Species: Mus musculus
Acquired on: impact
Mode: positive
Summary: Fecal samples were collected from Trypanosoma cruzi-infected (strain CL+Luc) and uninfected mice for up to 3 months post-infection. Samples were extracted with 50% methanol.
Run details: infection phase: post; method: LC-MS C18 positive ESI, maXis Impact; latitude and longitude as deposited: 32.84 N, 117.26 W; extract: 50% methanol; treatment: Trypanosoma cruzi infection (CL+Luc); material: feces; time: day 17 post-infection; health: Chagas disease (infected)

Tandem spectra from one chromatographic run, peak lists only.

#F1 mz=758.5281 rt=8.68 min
```
756.8035=35,
756.5020=30,
756.4493=34,
755.4934=31,
754.9838=27,
507.3135=29,
505.3397=26,
447.2929=28,
389.2537=33,
313.2000=27,
233.1804=47,
175.1371=64,
157.1256=31,
133.0891=32,
132.1056=26,
117.0951=100,
115.0794=33,
99.0852=31
```

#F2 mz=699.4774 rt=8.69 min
```
697.7614=29,
697.4176=33,
697.0876=38,
679.4272=35,
671.4655=25,
670.9575=35,
670.4617=54,
563.3436=45,
505.3051=40,
447.2881=44,
389.2515=36,
389.2163=37,
233.1792=36,
175.1357=78,
157.1252=42,
117.0961=100,
115.0804=32,
99.0851=29
```

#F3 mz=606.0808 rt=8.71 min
```
604.3975=91,
603.4351=50,
603.3603=29,
520.3321=28,
505.3355=49,
491.3116=30,
447.2974=33,
437.2406=46,
389.2533=40,
331.2074=29,
233.1775=28,
175.1375=27,
157.1240=22,
133.0904=34,
117.0954=100,
115.0793=28,
89.0633=30,
87.0487=28
```

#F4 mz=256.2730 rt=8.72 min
```
239.2591=20,
238.2577=87,
98.1008=63,
97.1054=35,
95.0902=19,
85.1105=26,
84.0865=100,
83.0892=44,
71.0743=20,
70.0719=67,
69.0758=42
```

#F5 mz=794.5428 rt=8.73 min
```
792.5203=21,
792.1779=31,
791.8489=39,
791.5187=46,
753.4616=19,
637.3813=20,
447.2976=27,
405.2117=20,
389.2527=26,
233.1781=43,
186.1274=29,
175.1359=74,
166.1322=20,
157.1275=41,
117.0959=100,
108.0913=49,
99.0860=26,
87.0503=23
```

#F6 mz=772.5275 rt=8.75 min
```
767.4747=32,
709.4374=21,
563.3791=21,
535.3118=30,
505.3329=22,
447.2950=32,
419.2316=21,
389.2517=31,
233.1805=35,
186.1276=32,
175.1372=100,
157.1260=58,
137.1110=25,
117.0950=77,
115.0798=34,
108.0917=55,
99.0842=53,
87.0486=36
```

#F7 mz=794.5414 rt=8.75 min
```
792.5259=18,
791.5010=20,
695.4186=20,
637.3801=24,
563.3759=24,
505.3365=21,
447.2973=21,
389.2523=31,
313.2012=29,
233.1797=29,
186.1276=23,
175.1366=78,
157.1272=29,
157.1109=19,
137.1115=21,
117.0958=100,
115.0784=21,
87.0498=21
```

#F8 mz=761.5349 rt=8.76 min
```
759.8574=72,
759.5167=100,
759.0084=71,
758.5040=87,
757.9870=36,
710.4440=34,
709.4407=50,
651.3903=60,
593.3560=47,
535.3093=47,
477.2686=59,
419.2275=58,
361.1825=30,
233.1770=46,
175.1363=56,
117.0947=61,
115.0810=46,
103.0443=60
```

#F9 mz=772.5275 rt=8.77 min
```
767.4767=27,
709.4410=34,
593.3505=25,
535.3183=25,
505.3368=26,
477.2715=25,
389.2526=41,
361.1852=27,
233.1780=45,
186.1297=29,
175.1365=73,
157.1262=27,
117.0953=100,
115.0797=58,
108.0893=50,
103.0441=26,
99.0864=41,
87.0489=36
```

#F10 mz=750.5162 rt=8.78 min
```
748.8210=12,
748.4897=36,
748.1574=67,
747.8187=100,
747.4847=77,
491.2842=10,
447.2915=11,
389.2534=16,
233.1812=13,
175.1372=32,
157.1256=15,
157.1099=9,
133.0906=10,
117.0954=44,
115.0792=15,
108.0909=29,
99.0849=12,
87.0483=17
```

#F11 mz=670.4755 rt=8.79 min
```
668.7476=79,
668.3992=69,
668.0677=85,
667.7305=100,
621.4213=43,
610.4036=35,
610.0731=29,
563.3773=32,
505.3368=44,
447.2943=82,
389.2525=51,
371.2426=29,
331.2133=27,
175.1385=65,
157.1264=32,
117.0957=69,
115.0789=33,
108.0904=30
```

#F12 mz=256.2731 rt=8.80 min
```
239.2596=13,
238.2554=90,
210.2290=8,
183.2030=8,
168.1844=11,
112.1189=9,
98.1021=20,
97.1061=20,
95.0901=10,
85.1023=8,
84.0865=100,
83.0901=45,
81.0769=10,
70.0716=51,
69.0755=40,
67.0596=9
```

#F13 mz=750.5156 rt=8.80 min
```
748.4876=39,
748.1517=74,
747.8226=100,
747.4857=87,
723.4454=12,
665.4089=12,
563.3811=10,
491.2880=11,
447.2938=22,
433.2382=11,
389.2559=13,
233.1776=17,
186.1290=11,
175.1368=29,
157.1074=11,
117.0948=27,
103.0437=11,
99.0855=13
```

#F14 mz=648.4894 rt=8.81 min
```
646.7369=14,
646.0812=21,
645.7447=15,
645.4115=60,
645.0780=100,
644.7496=17,
625.7438=20,
447.2954=17,
389.2540=14,
233.1772=18,
175.1359=41,
157.1267=34,
137.1100=15,
133.0897=16,
117.0956=60,
108.0905=54,
99.0863=20,
87.0497=36
```

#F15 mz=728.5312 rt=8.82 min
```
726.7806=26,
621.4155=20,
563.3716=25,
505.3404=24,
447.2948=23,
389.2556=30,
306.2824=35,
233.1796=44,
177.1171=21,
175.1371=96,
166.1319=49,
157.1272=53,
137.1110=56,
117.0952=100,
115.0799=43,
108.0899=67,
99.0844=39,
87.0499=23
```

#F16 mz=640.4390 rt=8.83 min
```
638.7303=35,
638.3885=40,
637.3936=45,
597.3538=33,
571.3535=30,
563.3729=36,
505.3337=27,
447.2914=38,
389.2532=48,
331.2103=23,
233.1785=40,
175.1387=41,
157.1272=46,
133.0899=76,
117.0954=100,
115.0798=25,
99.0839=34,
89.0653=35
```

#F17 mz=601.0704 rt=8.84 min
```
581.3815=29,
512.3122=24,
505.3340=47,
447.2889=45,
389.2500=33,
363.1656=34,
313.2029=31,
255.1610=26,
233.1790=31,
186.1295=30,
175.1352=77,
157.1262=34,
133.0884=47,
117.0959=100,
115.0803=36,
103.0447=26,
99.0858=31,
87.0470=32
```

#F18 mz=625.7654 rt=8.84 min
```
624.0311=21,
623.4102=6,
623.0316=100,
622.0294=74,
597.3424=6,
559.0241=5,
558.0171=8,
541.0098=13,
540.0072=13,
505.3366=7,
447.2919=10,
389.2501=7,
313.2031=5,
175.1357=10,
144.0789=5,
133.0901=7,
117.0969=15,
115.0796=6
```

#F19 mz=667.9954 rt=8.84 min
```
665.4323=23,
665.1028=42,
664.7612=74,
664.4272=100,
621.4185=31,
563.3776=15,
505.3335=25,
448.2998=9,
447.2977=25,
389.2506=36,
331.2122=10,
313.2069=10,
233.1794=11,
186.1286=8,
175.1377=23,
157.1248=12,
117.0947=36,
99.0851=11
```

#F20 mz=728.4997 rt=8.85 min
```
703.7896=37,
699.4841=26,
621.4221=36,
621.3809=27,
563.3741=29,
505.3383=51,
447.2944=51,
389.2539=46,
233.1788=57,
186.1281=26,
175.1371=100,
157.1261=44,
137.1117=31,
117.0950=84,
115.0806=51,
108.0909=50,
99.0853=28,
87.0497=37
```

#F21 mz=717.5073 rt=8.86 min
```
714.9813=66,
714.4844=59,
679.4248=100,
621.3857=90,
563.3459=66,
505.2999=76,
447.2899=52,
447.2550=80,
389.2480=61,
389.2168=50,
233.1774=54,
186.1273=42,
175.1363=98,
157.1261=46,
117.0954=84,
117.0593=84,
115.0787=53,
99.0835=47
```

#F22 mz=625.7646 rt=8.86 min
```
624.0365=19,
623.3968=7,
623.0333=100,
622.7134=6,
622.0284=76,
540.0048=12,
505.3398=5,
491.3006=5,
477.9861=8,
447.2891=9,
389.2536=6,
331.2112=6,
313.2021=4,
177.1170=4,
175.1371=10,
117.0950=11,
115.0807=6,
99.0836=5
```

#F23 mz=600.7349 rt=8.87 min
```
597.7186=33,
597.3988=36,
597.0601=31,
505.3289=41,
451.2553=36,
448.3019=35,
447.2951=88,
389.2491=62,
233.1799=32,
177.1143=31,
175.1369=63,
157.1268=55,
133.0907=86,
117.0970=100,
108.0894=34,
99.0850=44,
89.0640=41,
87.0496=30
```

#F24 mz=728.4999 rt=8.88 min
```
699.9847=25,
699.4787=41,
679.4567=25,
621.4214=23,
505.3341=45,
447.2940=56,
389.2499=30,
313.1985=22,
233.1793=38,
175.1367=75,
166.1322=24,
157.1249=46,
157.1090=30,
117.0954=100,
115.0796=48,
108.0913=38,
99.0861=33,
87.0499=21
```

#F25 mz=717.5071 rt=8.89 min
```
714.4820=37,
680.4264=28,
679.4260=79,
621.3881=55,
563.3434=78,
505.3003=100,
447.2631=87,
389.2555=38,
389.2196=77,
186.1243=30,
175.1376=76,
175.1013=40,
157.1273=55,
117.0944=93,
117.0602=73,
115.0806=35,
108.0897=45,
99.0852=43
```

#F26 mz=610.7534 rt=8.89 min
```
563.3779=39,
553.3315=36,
505.3300=41,
469.2920=28,
447.2938=63,
437.2397=32,
393.2123=32,
389.2492=53,
331.2116=29,
313.2008=32,
233.1779=34,
177.1156=31,
175.1355=39,
157.1290=47,
133.0910=72,
117.0950=100,
115.0796=38,
87.0468=30
```

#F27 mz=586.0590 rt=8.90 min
```
583.3922=37,
505.3431=44,
447.2905=84,
403.2335=34,
389.2540=81,
371.2448=41,
349.1819=49,
331.1935=36,
299.1444=100,
233.1763=40,
177.1183=54,
175.1360=92,
157.1281=35,
133.0906=60,
117.0941=94,
115.0794=61,
99.0859=59,
87.0481=50
```

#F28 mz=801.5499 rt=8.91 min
```
767.4742=21,
709.4327=26,
621.4167=31,
505.3378=25,
477.2690=16,
447.3002=25,
419.2261=25,
389.2566=24,
233.1795=56,
175.1366=100,
157.1269=46,
157.1084=22,
117.0949=84,
115.0795=39,
108.0903=70,
103.0419=27,
99.0848=37,
87.0486=42
```

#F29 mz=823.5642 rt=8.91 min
```
821.5637=32,
579.3317=35,
505.3334=31,
463.2516=31,
447.2938=42,
389.2529=38,
313.2009=27,
233.1796=49,
186.1284=45,
175.1373=100,
157.1242=44,
157.1097=38,
137.1111=28,
117.0956=95,
115.0794=29,
108.0909=48,
103.0433=30,
99.0841=45
```

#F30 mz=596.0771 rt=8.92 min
```
593.3849=36,
581.3549=37,
567.3425=34,
563.3629=42,
505.3351=50,
447.2939=76,
393.2145=40,
389.2513=62,
371.2451=41,
349.1905=34,
313.2014=35,
233.1749=32,
175.1352=76,
157.1278=34,
133.0902=33,
117.0959=100,
115.0800=43,
87.0507=39
```

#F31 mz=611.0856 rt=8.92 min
```
609.3461=100,
609.0316=37,
608.3830=13,
505.3262=22,
447.2909=48,
429.2805=14,
393.2112=19,
389.2512=37,
331.2146=20,
313.1988=17,
233.1793=19,
186.1281=15,
177.1166=24,
175.1384=27,
157.1264=20,
133.0908=30,
117.0957=56,
115.0805=16
```

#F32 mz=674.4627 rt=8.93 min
```
672.7417=15,
672.4138=17,
672.0862=11,
671.9659=21,
671.7588=14,
671.4605=68,
671.2056=6,
670.9597=100,
670.4578=12,
651.4315=6,
615.0867=6,
505.3345=8,
389.2520=11,
177.1155=8,
175.1358=13,
133.0911=18,
117.0943=18,
108.0901=7
```

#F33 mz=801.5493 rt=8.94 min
```
767.4825=19,
709.4357=32,
563.3744=19,
535.3141=19,
505.3305=19,
447.2946=33,
389.2520=40,
361.1848=18,
233.1794=28,
186.1291=18,
175.1357=52,
157.1247=42,
117.0952=100,
115.0786=26,
108.0905=27,
103.0430=25,
99.0849=19,
87.0488=35
```

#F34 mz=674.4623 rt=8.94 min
```
672.7394=21,
672.4169=20,
671.9616=14,
671.7538=10,
671.4618=52,
670.9615=100,
670.4632=7,
447.2926=6,
389.2507=9,
177.1185=8,
175.1355=10,
157.1270=6,
133.0889=10,
117.0955=20,
115.0798=7,
99.0863=8,
89.0632=6,
87.0488=9
```

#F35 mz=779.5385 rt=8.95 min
```
723.4492=20,
563.3807=21,
491.2857=23,
447.2960=25,
433.2415=19,
389.2521=22,
233.1787=42,
186.1251=19,
175.1380=77,
166.1326=18,
157.1266=43,
137.1116=20,
117.0961=100,
115.0791=32,
108.0907=50,
103.0426=24,
99.0855=38,
87.0500=23
```

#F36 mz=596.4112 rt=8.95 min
```
594.6996=40,
594.3653=39,
579.3697=31,
523.3168=49,
505.3329=72,
447.2893=100,
389.2543=64,
313.2063=43,
255.1601=52,
233.1789=36,
186.1305=38,
177.1177=54,
175.1358=81,
157.1072=60,
133.0901=34,
117.0959=83,
115.0797=42,
103.0431=45
```

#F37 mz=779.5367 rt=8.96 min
```
693.9828=21,
607.3674=32,
563.3779=30,
505.3278=25,
447.2953=28,
433.2451=27,
389.2503=35,
375.2039=22,
233.1787=40,
186.1312=31,
175.1371=69,
157.1261=49,
117.0956=100,
115.0803=34,
108.0902=62,
103.0443=30,
99.0855=40,
87.0502=42
```

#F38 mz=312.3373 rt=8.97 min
```
242.2895=19,
151.0436=13,
121.0362=18,
88.0811=100
```

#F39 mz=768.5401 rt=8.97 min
```
766.8343=100,
766.5181=22,
766.0187=26,
765.5162=23,
724.4540=9,
723.4516=16,
665.4092=12,
607.3676=17,
549.3260=14,
491.2871=14,
433.2442=18,
375.2028=13,
233.1790=10,
175.1373=17,
157.1267=13,
117.0953=26,
103.0440=15,
99.0856=11
```

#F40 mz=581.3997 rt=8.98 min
```
505.3352=2,
465.2703=2,
454.2910=2,
447.2947=7,
425.2592=3,
389.2565=3,
363.1972=2,
313.2013=3,
300.1472=5,
299.1422=100,
286.1341=2,
271.1520=3,
175.1368=5,
133.0892=2,
117.0953=9,
115.0797=3,
89.0648=3,
87.0483=2
```

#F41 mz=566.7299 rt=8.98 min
```
564.3741=47,
563.3799=86,
537.3227=43,
505.3244=44,
461.2898=51,
447.2922=79,
421.2463=42,
389.2518=80,
377.2268=45,
371.2453=32,
363.1967=41,
331.2137=33,
314.2087=34,
175.1365=77,
157.1255=52,
133.0901=74,
117.0963=100,
79.0711=31
```

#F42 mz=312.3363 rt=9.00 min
```
310.3067=40,
270.2826=75,
88.0813=100,
71.0932=43
```

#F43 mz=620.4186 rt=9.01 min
```
617.4590=8,
563.3806=9,
558.0203=38,
541.0164=9,
540.0090=100,
477.9903=29,
475.9965=25,
455.9857=12,
447.2954=10,
415.9726=10,
413.9785=11,
393.9695=12,
389.2522=11,
233.1809=8,
175.1354=12,
133.0881=10,
117.0947=16,
87.0491=10
```

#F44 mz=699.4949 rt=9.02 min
```
680.4687=23,
679.4623=35,
621.4219=46,
563.3776=50,
506.3386=26,
505.3369=78,
447.2957=100,
389.2517=83,
371.2416=20,
331.2104=25,
313.1988=37,
233.1783=27,
175.1353=81,
157.1248=24,
157.1081=31,
117.0957=90,
99.0858=42,
87.0494=39
```

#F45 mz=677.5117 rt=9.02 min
```
675.7738=5,
675.4364=7,
675.1100=29,
674.7778=62,
674.4436=100,
674.1072=73,
659.4355=4,
233.1801=11,
175.1376=17,
157.1251=12,
137.1115=10,
117.0952=34,
115.0798=15,
108.0904=25,
103.0448=4,
101.1013=5,
99.0855=13,
87.0499=14
```

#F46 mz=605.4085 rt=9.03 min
```
603.4070=43,
563.3814=30,
505.3366=33,
490.3102=19,
461.2879=20,
447.2953=44,
389.2541=30,
371.2461=20,
313.2011=19,
177.1151=20,
175.1363=47,
157.1273=28,
117.0950=100,
115.0800=19,
103.0447=18,
99.0852=19,
87.0482=46,
81.0372=19
```

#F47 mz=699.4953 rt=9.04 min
```
680.4591=32,
679.4584=35,
621.4156=59,
564.3806=28,
563.3769=55,
505.3365=88,
448.2956=31,
447.2945=68,
389.2528=65,
331.2108=30,
313.2019=33,
233.1778=29,
175.1372=95,
157.1268=38,
133.0882=46,
117.0953=100,
115.0799=59,
87.0496=27
```

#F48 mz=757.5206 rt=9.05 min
```
737.4791=47,
728.4968=48,
679.4320=41,
563.3783=56,
563.3411=46,
505.3320=44,
505.3059=50,
447.2911=91,
389.2501=69,
389.2209=49,
233.1793=49,
186.1276=65,
175.1361=82,
157.1265=63,
117.0964=100,
117.0602=41,
99.0857=37,
87.0491=53
```

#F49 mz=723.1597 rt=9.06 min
```
721.4916=100,
721.1035=10,
720.9911=19,
720.4828=22,
720.1141=8,
668.4487=7,
233.1788=7,
177.1168=13,
175.1380=26,
157.1267=17,
144.0818=11,
133.0896=12,
117.0954=46,
115.0786=13,
108.0914=10,
99.0849=13,
89.0641=7,
87.0486=12
```

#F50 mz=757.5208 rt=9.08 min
```
754.4761=28,
754.1564=27,
737.4916=42,
728.5087=30,
535.3469=29,
505.3354=34,
447.2944=56,
389.2531=34,
361.2220=29,
233.1764=37,
186.1280=29,
175.1370=55,
157.1278=31,
157.1082=26,
117.0958=100,
115.0785=28,
99.0856=33,
89.0641=29
```

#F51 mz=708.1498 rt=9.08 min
```
706.4704=100,
706.1171=14,
705.4950=11,
705.4478=20,
695.4604=12,
670.9583=13,
670.4634=17,
649.1082=16,
648.7692=13,
449.2745=14,
447.2894=17,
175.1354=17,
157.1258=11,
133.0903=23,
117.0952=23,
115.0805=19,
99.0847=19,
87.0488=13
```

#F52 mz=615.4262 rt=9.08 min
```
563.3799=28,
505.3319=32,
447.2917=46,
389.2537=38,
373.1003=25,
372.1021=24,
357.0721=69,
356.0737=79,
355.0721=100,
299.0666=34,
287.0101=27,
286.0119=32,
285.0133=51,
225.0621=26,
224.0651=38,
223.0653=36,
175.1373=38,
117.0955=35
```

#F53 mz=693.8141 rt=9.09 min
```
691.4382=34,
691.0963=47,
690.7667=34,
653.4102=34,
634.4249=32,
634.1006=39,
633.1514=46,
563.3783=42,
507.3160=31,
447.2987=65,
389.2457=48,
177.1173=43,
175.1359=67,
157.1264=64,
133.0894=63,
117.0958=100,
99.0847=42,
87.0496=38
```

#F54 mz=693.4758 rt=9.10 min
```
691.7553=27,
691.4412=45,
691.1006=52,
690.7565=29,
563.3697=25,
505.3318=27,
447.2917=31,
393.2090=26,
389.2499=34,
177.1165=34,
175.1362=51,
157.1276=27,
144.0816=27,
117.0954=100,
115.0792=25,
99.0861=54,
89.0649=37,
87.0495=26
```

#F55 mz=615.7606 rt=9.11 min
```
563.3749=30,
505.3304=36,
447.2880=71,
418.2502=28,
393.2135=43,
389.2521=62,
371.2410=43,
357.0686=45,
356.0771=43,
355.0738=50,
349.1865=27,
233.1784=35,
175.1366=52,
117.0959=100,
103.0440=26,
99.0855=45,
89.0654=35,
87.0492=44
```

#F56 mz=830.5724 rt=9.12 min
```
828.5840=24,
771.4968=25,
767.4767=26,
709.4338=27,
651.4025=29,
593.3545=33,
505.3371=24,
447.2934=36,
389.2546=47,
233.1774=30,
186.1271=37,
175.1369=100,
157.1248=52,
137.1126=22,
117.0957=87,
108.0905=53,
99.0850=49,
87.0496=23
```

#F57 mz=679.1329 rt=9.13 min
```
677.4407=29,
677.0833=24,
676.7658=22,
676.4268=54,
676.0867=40,
653.4160=27,
447.2909=23,
389.2497=26,
233.1778=30,
177.1164=55,
175.1364=54,
157.1272=52,
133.0908=45,
117.0957=100,
115.0790=59,
99.0862=57,
89.0640=24,
87.0491=57
```

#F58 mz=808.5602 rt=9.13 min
```
786.1833=29,
723.4457=27,
666.4073=27,
665.4130=43,
607.3683=29,
549.3292=27,
447.2957=44,
389.2532=53,
331.2122=27,
233.1758=39,
175.1373=78,
157.1257=61,
117.0955=100,
115.0789=36,
108.0905=38,
103.0442=36,
99.0860=48,
87.0496=31
```

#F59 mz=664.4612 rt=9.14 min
```
662.4468=50,
662.0832=84,
661.7606=71,
661.4200=100,
556.3315=32,
469.2722=32,
449.2672=31,
447.2943=44,
389.2508=59,
233.1772=41,
177.1177=47,
175.1372=66,
157.1272=57,
133.0903=66,
117.0951=92,
115.0791=45,
99.0832=52,
87.0492=50
```

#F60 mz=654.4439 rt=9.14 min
```
652.4005=32,
563.3818=61,
505.3324=57,
477.3084=35,
447.2923=56,
418.2565=33,
389.2500=57,
313.2007=48,
233.1788=56,
177.1154=54,
175.1377=93,
157.1254=42,
133.0889=63,
117.0953=100,
115.0805=50,
99.0861=56,
89.0638=34,
87.0491=90
```

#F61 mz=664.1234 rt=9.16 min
```
662.4402=48,
662.0911=69,
661.7523=66,
661.4219=57,
639.4047=32,
563.3741=32,
447.2847=32,
389.2539=47,
313.2047=35,
177.1149=37,
175.1376=34,
157.1255=40,
133.0899=58,
117.0959=100,
115.0798=44,
108.0906=40,
99.0862=49,
89.0652=37
```

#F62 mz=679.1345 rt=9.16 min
```
677.4454=39,
677.4068=36,
676.4291=61,
676.0909=70,
525.2945=33,
505.3294=41,
447.2916=57,
433.2725=35,
389.2499=42,
177.1162=42,
175.1354=84,
157.1263=47,
133.0908=65,
117.0945=100,
115.0792=70,
108.0918=42,
99.0850=54,
87.0494=73
```

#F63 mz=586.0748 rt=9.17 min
```
584.3690=4,
583.3873=4,
447.2943=6,
421.2427=4,
389.2508=4,
305.1606=3,
302.1598=11,
301.1578=100,
300.1459=5,
299.1426=14,
288.1511=4,
175.1378=3,
157.1257=3,
133.0906=5,
117.0950=8,
115.0788=4,
99.0865=3,
81.0364=3
```

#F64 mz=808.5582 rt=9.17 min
```
757.4980=69,
757.1717=57,
756.8274=60,
723.4536=25,
679.4428=28,
505.3363=26,
447.2911=32,
446.2901=26,
389.2506=48,
186.1277=42,
175.1375=63,
157.1269=45,
133.0901=24,
117.0957=100,
115.0806=27,
108.0891=33,
99.0852=47,
87.0497=31
```

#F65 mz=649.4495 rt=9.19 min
```
647.7498=33,
647.4134=60,
647.0735=100,
646.7449=58,
646.4897=29,
563.3734=34,
447.2886=41,
389.2523=30,
233.1803=30,
175.1374=50,
157.1255=37,
133.0914=45,
117.0957=77,
115.0790=45,
108.0902=28,
99.0855=40,
89.0646=32,
87.0490=46
```

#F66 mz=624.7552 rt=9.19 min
```
623.0318=17,
622.0295=100,
621.4150=2,
558.0215=4,
540.0071=10,
477.9937=4,
475.9936=2,
455.9919=3,
447.2950=2,
415.9763=2,
413.9804=2,
393.9711=2,
389.2526=1,
355.0723=2,
175.1358=2,
117.0951=2,
115.0794=1,
87.0490=1
```

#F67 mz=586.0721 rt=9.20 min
```
584.3834=26,
583.3872=8,
537.3337=8,
505.3355=10,
447.2939=10,
389.2548=13,
302.1603=29,
301.1562=100,
300.1476=11,
299.1446=42,
233.1770=13,
175.1370=15,
157.1293=17,
117.0956=33,
115.0803=15,
108.0911=8,
99.0840=19,
87.0509=14
```

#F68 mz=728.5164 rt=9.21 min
```
726.7933=22,
679.4620=42,
621.4231=49,
563.3761=64,
505.3364=64,
447.2953=70,
389.2551=73,
331.2106=31,
233.1784=53,
186.1268=32,
175.1367=62,
157.1259=41,
157.1095=37,
117.0956=100,
115.0799=37,
108.0912=43,
99.0852=33,
87.0496=28
```

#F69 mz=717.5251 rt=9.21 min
```
679.4608=48,
622.4220=24,
621.4188=59,
564.3792=29,
563.3770=67,
506.3376=31,
505.3348=90,
448.2977=27,
447.2933=96,
389.2540=97,
331.2123=35,
313.2023=32,
233.1794=35,
175.1369=72,
157.1272=30,
157.1075=26,
117.0956=100,
99.0849=25
```

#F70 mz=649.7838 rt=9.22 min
```
647.4492=29,
647.4095=29,
647.0755=42,
646.7424=35,
611.3616=40,
553.3172=30,
505.3351=41,
447.2927=59,
437.2381=32,
393.2136=28,
389.2528=62,
233.1801=28,
177.1176=34,
175.1373=62,
157.1261=44,
133.0903=55,
117.0942=100,
99.0853=52
```

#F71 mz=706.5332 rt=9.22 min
```
704.1260=27,
703.7911=59,
703.4568=100,
703.1223=94,
702.7875=36,
649.7706=12,
649.4258=18,
233.1750=19,
175.1366=49,
157.1251=21,
137.1109=14,
133.0898=12,
117.0957=63,
115.0805=30,
108.0906=34,
99.0849=16,
87.0494=29,
79.0704=9
```

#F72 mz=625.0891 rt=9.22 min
```
623.0328=19,
622.0309=100,
558.0174=4,
541.0123=1,
540.0078=11,
505.3408=1,
477.9909=4,
475.9931=3,
455.9894=2,
447.2935=2,
415.9731=2,
393.9753=2,
389.2504=2,
175.1376=1,
133.0885=2,
117.0959=3,
89.0646=1,
87.0492=1
```

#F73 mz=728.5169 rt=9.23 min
```
726.7980=66,
679.4630=61,
621.4207=62,
563.3771=56,
505.3391=67,
447.2948=100,
389.2519=89,
331.2112=41,
313.2014=36,
233.1779=54,
175.1365=90,
157.1263=58,
157.1085=45,
117.0954=90,
115.0796=38,
108.0900=44,
99.0851=49,
87.0491=31
```

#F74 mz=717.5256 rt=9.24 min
```
714.4720=25,
714.1397=40,
713.8087=46,
679.4655=45,
621.4197=50,
563.3769=63,
505.3371=81,
447.2943=100,
389.2549=75,
331.2107=31,
313.1995=30,
233.1789=34,
186.1278=25,
175.1366=72,
157.1268=28,
157.1068=25,
117.0950=89,
115.0799=26
```
